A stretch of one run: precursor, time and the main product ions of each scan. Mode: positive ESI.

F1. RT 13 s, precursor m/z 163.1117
#MZ,I(rel)
55.9351,32
56.9655,40
57.0705,30
62.0191,33
84.9601,999
89.0600,36
102.9705,207
120.9809,91
133.0279,62
135.0438,51
152.9893,35

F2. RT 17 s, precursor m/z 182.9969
#MZ,I(rel)
62.0191,395
79.0216,848
102.9991,61
113.9884,337
115.9811,257
122.9936,870
132.9243,99
136.9779,63
143.9901,999
145.9829,208
148.9556,274
150.9349,61
152.9954,92
166.9662,537

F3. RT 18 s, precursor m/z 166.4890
#MZ,I(rel)
61.0113,228
62.0191,262
62.9905,594
78.0138,999
79.0216,660
123.9913,275
124.9894,191
132.9607,137
134.9559,135
143.9900,184
144.9877,147
148.9557,234
150.9510,276
150.9708,150

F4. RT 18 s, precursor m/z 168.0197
#MZ,I(rel)
61.0113,194
62.0191,92
62.9906,558
78.0138,999
79.0216,374
80.0096,79
108.0164,323
123.9913,201
134.9560,370
138.0180,232
144.9877,255
145.9855,61
150.9510,421
152.9666,248

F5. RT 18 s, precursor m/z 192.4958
#MZ,I(rel)
61.0113,190
63.9984,42
78.0138,40
79.0216,999
114.0913,71
150.9510,259
168.9615,217
185.9641,46

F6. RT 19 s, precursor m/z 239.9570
#MZ,I(rel)
61.0113,732
62.0191,914
79.0217,103
109.0141,557
162.9516,338
163.9592,112
178.9583,54
179.9540,999
180.9619,241
181.9699,108
190.9464,107
192.9623,95
209.9468,99
239.9566,180

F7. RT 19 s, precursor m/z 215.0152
#MZ,I(rel)
86.0039,40
106.9998,133
116.0051,999
125.0105,160
137.0015,194
146.0068,715

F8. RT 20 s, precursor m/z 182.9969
#MZ,I(rel)
62.0191,369
79.0216,853
98.9843,108
102.9989,65
113.9884,361
115.9811,236
122.9936,999
132.9245,85
143.9901,995
144.9877,58
145.9830,229
148.9557,271
152.9953,107
166.9662,608

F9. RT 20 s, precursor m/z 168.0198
#MZ,I(rel)
61.0113,193
62.0191,87
62.9905,576
78.0138,999
79.0216,371
80.0096,68
108.0164,299
123.9913,183
134.9560,339
138.0180,258
144.9877,276
145.9857,73
150.9510,410
152.9666,257

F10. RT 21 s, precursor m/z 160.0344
#MZ,I(rel)
63.9983,35
65.9941,41
79.0217,736
80.0209,221
80.0250,622
81.0174,999
82.0207,639

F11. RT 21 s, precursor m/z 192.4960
#MZ,I(rel)
61.0113,190
63.9984,47
78.0138,45
79.0217,999
114.0912,147
150.9510,271
168.9615,221
185.9645,45

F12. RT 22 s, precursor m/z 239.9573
#MZ,I(rel)
61.0113,647
62.0191,838
79.0215,96
109.0140,698
162.9518,390
163.9594,117
179.9539,999
180.9621,298
181.9687,100
187.9821,62
190.9452,75
192.9630,94
209.9470,104
239.9576,166

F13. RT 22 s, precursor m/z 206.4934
#MZ,I(rel)
61.0113,129
62.0191,39
62.9906,299
78.0139,999
79.0216,249
123.9913,92
134.9559,120
144.9878,626
150.9509,202
152.9666,143
153.9931,71
168.9618,134
178.9458,314
196.9564,523

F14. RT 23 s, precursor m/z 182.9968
#MZ,I(rel)
62.0191,423
79.0216,873
98.9843,207
105.0369,181
113.9884,300
115.9811,199
122.9936,881
127.0151,91
132.9243,105
143.9900,999
145.9828,227
148.9556,237
152.9954,104
166.9662,629

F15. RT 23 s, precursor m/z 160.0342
#MZ,I(rel)
63.9983,34
65.9941,47
79.0216,724
80.0210,217
80.0250,633
81.0174,999
82.0207,625

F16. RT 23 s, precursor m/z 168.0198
#MZ,I(rel)
61.0113,190
62.0191,87
62.9905,562
78.0138,999
79.0216,363
80.0096,68
108.0164,307
123.9913,209
134.9559,292
138.0180,254
144.9876,255
145.9857,73
150.9509,433
152.9665,252

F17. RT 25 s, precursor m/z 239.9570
#MZ,I(rel)
61.0113,804
62.0191,999
102.9483,75
109.0140,778
162.9512,492
163.9594,165
179.9539,970
180.9621,261
181.9689,114
190.9464,101
192.9617,149
209.9474,119
239.9577,219

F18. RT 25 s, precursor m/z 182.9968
#MZ,I(rel)
62.0191,368
79.0217,888
98.9843,166
105.0368,280
113.9883,309
115.9811,178
122.9937,892
127.0155,77
132.9243,86
143.9901,999
145.9830,232
148.9556,263
152.9952,122
166.9662,625

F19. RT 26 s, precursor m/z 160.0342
#MZ,I(rel)
63.9983,36
65.9941,40
79.0217,738
80.0210,204
80.0250,644
81.0174,999
82.0207,645

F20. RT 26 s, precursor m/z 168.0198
#MZ,I(rel)
61.0113,202
62.0191,85
62.9906,588
78.0138,999
79.0216,368
80.0096,80
108.0165,305
114.9860,65
123.9913,190
134.9560,318
138.0181,236
144.9877,259
150.9510,420
152.9666,287

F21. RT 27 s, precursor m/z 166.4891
#MZ,I(rel)
61.0113,182
62.0191,211
62.9906,553
78.0138,999
79.0217,613
123.9913,214
124.9894,192
132.9608,148
134.9561,99
143.9901,182
144.9877,140
148.9557,246
150.9512,218
150.9711,143

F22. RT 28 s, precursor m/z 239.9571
#MZ,I(rel)
61.0112,620
62.0191,867
79.0215,73
109.0140,669
162.9513,225
163.9590,84
179.9541,999
180.9617,185
181.9708,85
186.1229,67
190.9451,91
192.9617,106
209.9468,105
239.9574,224

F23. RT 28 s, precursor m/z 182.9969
#MZ,I(rel)
62.0191,424
79.0217,943
98.9844,160
102.9992,78
105.0368,171
113.9884,319
115.9813,194
122.9936,999
132.9246,89
143.9901,922
145.9828,205
148.9556,290
152.9957,157
166.9662,645

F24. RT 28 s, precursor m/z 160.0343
#MZ,I(rel)
63.9983,36
65.9941,42
79.0217,741
80.0210,203
80.0251,637
81.0174,999
82.0207,622

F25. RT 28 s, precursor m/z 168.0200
#MZ,I(rel)
61.0113,211
62.0191,79
62.9905,579
78.0138,999
79.0216,347
108.0164,280
114.9859,70
123.9913,187
134.9559,306
138.0180,212
144.9877,268
145.9855,70
150.9510,413
152.9665,272

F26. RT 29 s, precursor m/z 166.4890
#MZ,I(rel)
61.0113,187
62.0191,210
62.9906,536
78.0139,999
79.0216,518
123.9913,200
124.9896,130
132.9608,136
143.9901,163
144.9878,183
148.9557,199
150.9510,229
150.9707,135
152.9666,138

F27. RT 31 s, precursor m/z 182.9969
#MZ,I(rel)
62.0192,459
79.0217,986
98.9844,90
102.9991,111
105.0372,115
113.9884,306
115.9811,234
122.9936,999
132.9243,87
143.9901,939
145.9831,168
148.9556,292
152.9953,141
166.9662,603

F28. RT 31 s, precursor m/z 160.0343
#MZ,I(rel)
63.9984,36
65.9941,44
79.0217,756
80.0210,215
80.0251,659
81.0174,999
82.0207,644

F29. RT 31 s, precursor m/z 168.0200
#MZ,I(rel)
61.0113,197
62.0191,90
62.9906,612
78.0138,999
79.0216,387
108.0165,271
114.9860,78
123.9913,180
134.9560,312
138.0181,231
144.9878,266
145.9856,77
150.9510,453
152.9666,294

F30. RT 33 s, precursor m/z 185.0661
#MZ,I(rel)
62.0191,287
62.9906,151
65.0062,626
78.0139,443
79.0216,757
107.0525,999
123.9914,323
124.9907,475
144.9878,184
145.9860,436
150.9508,139
153.9592,207
154.9931,341
168.9615,293

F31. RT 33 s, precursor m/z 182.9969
#MZ,I(rel)
62.0191,430
79.0217,951
98.9844,136
105.0370,159
113.9884,302
115.9813,246
122.9937,999
132.9242,95
136.9777,95
143.9901,912
145.9831,256
148.9559,270
152.9949,154
166.9663,632

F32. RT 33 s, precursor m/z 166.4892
#MZ,I(rel)
61.0113,179
62.0191,202
62.9906,557
78.0138,999
79.0216,560
123.9913,173
124.9894,210
132.9609,131
143.9900,173
144.9877,139
145.9856,108
148.9555,240
150.9513,222
150.9710,149

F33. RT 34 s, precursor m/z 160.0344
#MZ,I(rel)
65.9941,43
79.0217,747
80.0210,206
80.0251,627
81.0174,999
82.0207,637

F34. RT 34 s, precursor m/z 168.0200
#MZ,I(rel)
61.0113,197
62.0191,81
62.9906,586
78.0138,999
79.0216,364
80.0096,85
108.0164,242
123.9913,174
134.9560,289
138.0181,210
144.9877,234
145.9855,94
150.9510,412
152.9665,269

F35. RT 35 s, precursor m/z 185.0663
#MZ,I(rel)
62.0191,64
62.9906,37
65.0062,275
78.0138,104
79.0216,229
107.0525,999
123.9913,79
124.9907,110
144.9877,41
145.9860,100
150.9509,36
153.9592,48
154.9931,88
168.9615,74

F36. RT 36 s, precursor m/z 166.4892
#MZ,I(rel)
61.0113,186
62.0191,205
62.9906,550
78.0138,999
79.0217,544
123.9914,238
124.9900,120
134.9561,108
143.9902,158
144.9877,202
148.9557,194
150.9511,244
150.9709,144
152.9667,126

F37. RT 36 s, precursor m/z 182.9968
#MZ,I(rel)
62.0191,422
79.0217,999
98.9845,74
105.0370,97
113.9885,288
115.9811,250
122.9936,977
132.9245,120
143.9901,897
144.9880,73
145.9830,261
148.9559,251
152.9953,95
166.9661,656

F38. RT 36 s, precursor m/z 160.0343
#MZ,I(rel)
63.9983,34
65.9941,39
79.0217,733
80.0210,210
80.0251,633
81.0174,999
82.0207,632

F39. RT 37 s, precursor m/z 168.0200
#MZ,I(rel)
61.0113,214
62.0191,91
62.9906,580
78.0138,999
79.0216,368
80.0096,69
108.0165,250
123.9913,173
134.9560,292
138.0181,211
144.9878,273
145.9857,75
150.9510,420
152.9666,276

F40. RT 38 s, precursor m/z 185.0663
#MZ,I(rel)
62.0191,139
62.9905,76
65.0062,250
78.0139,237
79.0216,390
107.0525,999
123.9914,156
124.9907,226
144.9878,95
145.9859,237
150.9509,63
153.9592,106
154.9931,179
168.9615,141

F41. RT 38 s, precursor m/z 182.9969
#MZ,I(rel)
62.0191,336
79.0216,845
98.9844,75
102.9990,81
105.0366,76
113.9883,230
115.9812,188
122.9937,999
132.9244,73
143.9901,805
145.9830,157
148.9557,234
152.9952,107
166.9662,545

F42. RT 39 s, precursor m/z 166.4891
#MZ,I(rel)
61.0113,231
62.0191,213
62.9906,573
78.0139,999
79.0216,591
123.9913,173
124.9894,164
132.9607,128
134.9559,129
143.9901,191
144.9877,157
148.9557,209
150.9512,259
150.9707,138

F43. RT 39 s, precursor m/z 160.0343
#MZ,I(rel)
63.9984,36
65.9942,41
79.0217,757
80.0210,213
80.0251,640
81.0175,999
82.0207,649

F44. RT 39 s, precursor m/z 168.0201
#MZ,I(rel)
61.0113,212
62.0191,83
62.9906,587
78.0138,999
79.0216,366
80.0096,71
108.0165,237
123.9913,174
134.9560,316
138.0180,193
144.9878,270
145.9855,72
150.9509,411
152.9666,270

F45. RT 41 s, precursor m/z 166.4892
#MZ,I(rel)
61.0113,219
62.0191,228
62.9906,577
78.0138,999
79.0216,623
123.9915,200
124.9896,179
132.9607,160
143.9901,241
144.9878,112
145.9855,128
148.9556,257
150.9514,186
150.9709,172

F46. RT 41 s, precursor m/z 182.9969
#MZ,I(rel)
62.0191,343
79.0217,912
98.9844,95
102.9989,87
113.9884,318
115.9812,209
122.9936,999
123.9911,64
132.9242,122
143.9900,906
145.9831,153
148.9553,229
152.9953,61
166.9661,569

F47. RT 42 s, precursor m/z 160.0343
#MZ,I(rel)
63.9984,36
65.9941,43
79.0216,736
80.0209,208
80.0250,638
81.0174,999
82.0207,645

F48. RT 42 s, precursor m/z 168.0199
#MZ,I(rel)
61.0113,193
62.0191,84
62.9906,590
78.0139,999
79.0216,370
80.0096,85
108.0165,235
123.9914,180
134.9560,300
138.0181,206
144.9878,264
145.9855,86
150.9510,414
152.9666,262

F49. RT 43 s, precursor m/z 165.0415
#MZ,I(rel)
56.9655,63
62.0191,366
79.0216,999
105.9805,30
114.9860,286
123.9913,822
133.0174,32
134.9196,113
135.0398,92
144.9877,363
150.9510,254
151.0275,39
152.9301,78
153.9930,36

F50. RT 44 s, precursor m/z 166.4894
#MZ,I(rel)
61.0114,199
62.0192,208
62.9906,519
78.0139,999
79.0217,569
123.9915,217
124.9898,116
132.9607,108
134.9564,121
143.9903,118
144.9881,180
148.9557,160
150.9513,263
152.9667,130

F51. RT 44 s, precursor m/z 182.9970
#MZ,I(rel)
62.0192,415
79.0217,900
98.9847,72
113.9887,338
115.9814,241
122.9938,978
132.9246,110
143.9903,999
144.9881,79
145.9831,186
148.9557,304
152.9957,106
165.9584,62
166.9664,541

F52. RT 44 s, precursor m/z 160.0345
#MZ,I(rel)
63.9984,31
65.9942,39
79.0218,681
80.0211,201
80.0251,601
81.0175,999
82.0208,580

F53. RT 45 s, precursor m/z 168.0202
#MZ,I(rel)
61.0114,191
62.0192,84
62.9906,572
78.0139,999
79.0217,371
80.0098,75
108.0166,247
123.9915,179
134.9561,265
138.0183,203
144.9879,263
145.9859,83
150.9512,412
152.9668,281

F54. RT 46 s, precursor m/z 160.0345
#MZ,I(rel)
63.9985,40
65.9942,42
79.0218,716
80.0211,213
80.0251,636
81.0175,999
82.0208,621

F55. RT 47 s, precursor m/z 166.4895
#MZ,I(rel)
61.0115,196
62.0192,261
62.9907,572
78.0140,999
79.0218,628
123.9915,255
124.9898,227
132.9608,125
143.9905,187
144.9880,175
145.9861,152
148.9558,247
150.9516,227
150.9710,148

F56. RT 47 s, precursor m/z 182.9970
#MZ,I(rel)
62.0192,406
79.0218,822
102.9992,94
104.9829,72
105.0368,63
113.9886,326
115.9815,213
122.9938,908
132.9247,96
143.9904,999
145.9831,214
148.9558,255
152.9956,134
166.9662,447

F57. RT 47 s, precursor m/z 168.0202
#MZ,I(rel)
61.0115,195
62.0193,79
62.9907,565
78.0140,999
79.0218,380
80.0098,86
108.0167,260
123.9916,187
134.9563,278
138.0184,208
144.9881,264
145.9859,62
150.9514,397
152.9669,267

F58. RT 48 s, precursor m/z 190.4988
#MZ,I(rel)
61.0115,168
62.0192,168
63.9984,36
79.0219,999
116.0053,39
162.9512,30
179.9545,358

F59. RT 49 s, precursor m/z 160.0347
#MZ,I(rel)
63.9985,32
65.9943,43
79.0218,724
80.0211,203
80.0252,643
81.0176,999
82.0209,644

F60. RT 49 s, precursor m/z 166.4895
#MZ,I(rel)
61.0114,182
62.0192,309
62.9907,540
78.0140,999
79.0218,727
122.9939,146
123.9916,208
124.9900,259
132.9609,147
143.9905,157
144.9883,134
145.9861,164
148.9560,270
150.9515,209

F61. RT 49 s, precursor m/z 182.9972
#MZ,I(rel)
62.0192,449
79.0218,967
105.0371,75
113.9636,61
113.9884,257
115.9816,217
116.0055,67
122.9939,999
132.9245,115
143.9904,964
145.9833,144
148.9561,237
152.9955,83
166.9665,572

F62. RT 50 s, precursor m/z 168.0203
#MZ,I(rel)
61.0115,190
62.0193,91
62.9907,611
78.0141,999
79.0218,365
80.0099,80
108.0168,270
123.9917,166
134.9564,293
138.0184,208
144.9881,235
145.9860,82
150.9514,420
152.9670,264

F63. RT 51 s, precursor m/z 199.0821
#MZ,I(rel)
57.0708,153
65.0063,852
74.0972,35
79.0219,108
118.0017,38
121.0683,999

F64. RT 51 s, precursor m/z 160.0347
#MZ,I(rel)
63.9984,34
65.9942,50
79.0218,723
80.0211,223
80.0251,644
81.0175,999
82.0208,664

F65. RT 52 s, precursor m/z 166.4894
#MZ,I(rel)
61.0114,175
62.0192,236
62.9906,518
78.0139,999
79.0218,642
123.9914,281
124.9898,253
134.9562,136
143.9904,133
144.9879,207
145.9857,127
148.9560,147
150.9513,328
152.9669,151

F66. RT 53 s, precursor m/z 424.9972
#MZ,I(rel)
61.0113,185
182.9737,247
200.9842,243
242.9771,444
269.9643,999
270.9695,622
286.9839,238
287.9750,928
288.9784,714
305.9861,184
306.9888,293
346.9847,880
347.9791,191
364.9928,280

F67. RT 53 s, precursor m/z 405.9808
#MZ,I(rel)
61.0114,84
227.9718,154
254.9418,84
268.9571,47
269.9641,999
272.9510,163
287.9749,706
310.9907,33
368.8599,32

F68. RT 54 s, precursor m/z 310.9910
#MZ,I(rel)
61.0114,127
208.9535,40
209.9619,46
226.9637,73
227.9717,284
254.9406,107
268.9566,80
269.9644,999
272.9516,293
287.9750,773
290.9617,34

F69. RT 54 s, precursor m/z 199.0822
#MZ,I(rel)
57.0706,308
65.0062,189
79.0217,41
121.0682,999

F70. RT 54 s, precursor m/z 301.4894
#MZ,I(rel)
61.0114,102
62.0192,894
71.9300,110
90.9481,60
151.9588,117
161.9427,87
179.9538,153
211.9993,81
213.0069,63
223.9437,999
241.9540,263
269.9643,82
270.9717,75
273.0103,64

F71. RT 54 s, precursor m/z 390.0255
#MZ,I(rel)
198.9694,64
208.9527,43
209.9616,66
226.9636,268
227.9525,55
227.9718,404
244.9752,65
245.9655,82
255.9487,50
269.9649,247
272.9518,115
287.9746,183
312.0111,999
330.0213,567

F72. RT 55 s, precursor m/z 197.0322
#MZ,I(rel)
56.9655,88
57.0706,298
79.0217,147
107.0000,102
116.0052,999
117.0028,64
125.0106,210
137.0014,66
137.0287,671
146.0069,249
146.0339,163
158.0252,112
167.0303,564
180.9662,123

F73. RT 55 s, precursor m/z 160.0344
#MZ,I(rel)
63.9984,35
65.9942,39
79.0217,729
80.0210,205
80.0251,635
81.0175,999
82.0208,621

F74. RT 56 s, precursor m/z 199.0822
#MZ,I(rel)
57.0706,307
65.0062,143
79.0217,35
121.0682,999

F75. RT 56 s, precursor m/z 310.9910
#MZ,I(rel)
61.0114,69
190.9644,58
198.8359,53
208.9531,69
209.9634,70
226.9636,105
227.9715,196
254.9405,132
268.9573,101
269.9645,999
272.9512,342
287.9749,716
288.0048,80
299.7419,49

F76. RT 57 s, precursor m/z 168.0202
#MZ,I(rel)
61.0114,201
62.0192,94
62.9906,577
78.0139,999
79.0217,393
80.0096,78
108.0166,470
114.9862,78
123.9915,180
134.9561,245
138.0182,334
144.9879,247
150.9511,413
152.9667,278

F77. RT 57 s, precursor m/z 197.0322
#MZ,I(rel)
57.0706,81
79.0218,39
86.0040,41
107.0000,151
116.0052,999
117.0025,99
125.0107,196
137.0017,130
137.0286,161
146.0071,434
146.0337,52
147.0053,98
167.0305,134
180.9668,45

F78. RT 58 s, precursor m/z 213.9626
#MZ,I(rel)
79.0218,999
93.1305,55
95.0495,129
116.0053,124
131.0087,65
136.0011,65
136.0217,124
141.0006,246
145.0061,113
158.0277,111
167.0016,135
185.0119,498
186.0147,62
203.0221,141

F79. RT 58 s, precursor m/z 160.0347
#MZ,I(rel)
63.9984,32
65.9942,40
79.0218,758
80.0211,225
80.0252,642
81.0176,999
82.0209,655
118.0017,31

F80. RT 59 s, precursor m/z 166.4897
#MZ,I(rel)
61.0114,214
62.0192,338
62.9907,446
78.0140,999
79.0218,781
114.9864,119
116.0054,120
123.9915,272
124.9898,295
144.9879,172
145.9859,184
148.9559,159
150.9514,290
152.9667,125

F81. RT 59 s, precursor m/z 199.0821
#MZ,I(rel)
57.0707,290
65.0063,146
79.0218,55
121.0683,999

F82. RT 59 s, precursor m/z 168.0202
#MZ,I(rel)
61.0114,195
62.0192,86
62.9907,607
78.0140,999
79.0218,389
80.0098,75
108.0167,386
123.9916,169
134.9563,256
138.0184,320
144.9880,252
145.9858,86
150.9513,431
152.9668,260

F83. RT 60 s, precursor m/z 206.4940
#MZ,I(rel)
61.0115,135
62.9908,282
78.0141,999
79.0219,701
116.0054,135
123.9916,63
128.1074,159
134.9567,108
144.9884,561
150.9513,187
152.9671,117
168.9622,154
178.9464,226
196.9568,531

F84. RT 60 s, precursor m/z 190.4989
#MZ,I(rel)
61.0115,192
62.0192,144
68.0890,35
79.0219,999
79.0571,41
91.0205,43
115.0762,56
128.9951,47
133.1565,43
179.9546,324
180.9548,43

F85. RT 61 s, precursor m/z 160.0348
#MZ,I(rel)
63.9984,35
65.9941,46
79.0217,743
80.0209,207
80.0250,651
81.0174,999
82.0207,652
118.0014,34

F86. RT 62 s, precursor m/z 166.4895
#MZ,I(rel)
61.0113,198
62.0191,351
62.9906,466
78.0138,999
79.0216,873
81.0174,128
114.9858,132
115.9837,134
123.9914,386
124.9899,388
143.9900,166
145.9859,234
148.9556,186
150.9509,240

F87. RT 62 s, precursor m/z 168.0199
#MZ,I(rel)
61.0114,216
62.0192,75
62.9906,575
78.0139,999
79.0217,355
80.0096,82
108.0165,387
123.9914,186
134.9561,229
138.0182,342
144.9878,291
145.9856,74
150.9511,390
152.9667,279

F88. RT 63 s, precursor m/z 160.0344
#MZ,I(rel)
63.9984,35
65.9942,39
79.0217,753
80.0210,207
80.0251,619
81.0175,999
82.0208,634
118.0015,36

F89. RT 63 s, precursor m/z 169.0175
#MZ,I(rel)
61.0114,343
62.9907,605
78.0140,999
79.0218,413
80.0098,486
108.0167,458
109.0151,935
131.0075,375
134.9564,233
138.0186,235
139.0168,928
145.9858,282
150.9514,460
152.9670,254

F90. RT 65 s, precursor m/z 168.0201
#MZ,I(rel)
61.0113,178
62.0192,82
62.9906,533
78.0139,999
79.0216,379
80.0097,79
108.0165,384
123.9913,191
134.9561,221
138.0181,363
144.9878,256
145.9857,73
150.9511,359
152.9666,249

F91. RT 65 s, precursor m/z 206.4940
#MZ,I(rel)
61.0113,108
62.9907,364
73.0653,112
78.0140,999
79.0218,797
116.0053,128
128.1074,255
134.9565,140
144.9880,624
150.9514,215
152.9674,108
168.9617,153
178.9464,343
196.9568,647

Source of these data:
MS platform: LTQ Orbitrap
Preparation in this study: Purified compounds analysed on an LTQ Orbitrap in positive mode.
Method: LTQ Orbitrap, positive mode
Run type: standard
Material: purified plant natural compounds
Data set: MSMS-Chooser-[PF077-STDS-01]
Tags: Natural Products, Plant isolated compounds
MassIVE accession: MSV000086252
